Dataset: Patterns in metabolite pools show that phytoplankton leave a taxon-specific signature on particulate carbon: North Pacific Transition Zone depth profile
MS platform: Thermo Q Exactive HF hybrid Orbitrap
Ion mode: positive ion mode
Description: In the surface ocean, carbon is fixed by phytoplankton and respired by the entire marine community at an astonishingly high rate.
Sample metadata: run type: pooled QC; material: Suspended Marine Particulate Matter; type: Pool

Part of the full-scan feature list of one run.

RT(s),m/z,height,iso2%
1306,144.927,1.2e6,-
1306,202.922,4.9e5,-
1306,161.999,3.7e5,-
1307,226.936,2.0e6,-
1307,252.916,5.8e5,-
1309,268.893,3.4e5,-
1310,292.908,2.1e6,-
1310,358.880,1.3e6,-
1310,464.844,8.9e5,-
1311,398.873,7.7e5,-
1312,570.810,3.3e5,-
1313,320.904,6.2e5,-
1313,169.949,6.0e5,-
1314,274.936,8.5e6,-
1314,442.901,7.6e6,-
1314,527.887,1.9e6,-
1314,65.020,1.5e6,-
1314,236.922,1.2e6,-
1314,381.904,1.1e6,-
1314,760.794,1.1e6,-
1314,695.852,1.1e6,-
1314,549.869,9.8e5,-
1314,297.922,9.4e5,-
1314,664.350,8.2e5,-
1314,234.077,7.7e5,-
1314,466.841,5.7e5,-
1314,152.948,4.9e5,-
1314,424.864,8.2e6,-
1314,252.928,7.2e6,-
1314,592.829,3.2e6,-
1314,530.830,2.6e6,-
1314,358.893,2.5e6,-
1314,614.812,2.5e6,-
1314,314.903,2.4e6,-
1314,590.856,1.5e6,-
1314,706.341,1.1e6,-
1314,276.914,8.6e5,-
1314,209.973,8.0e5,-
1314,302.905,6.7e5,-
1314,728.323,5.9e5,-
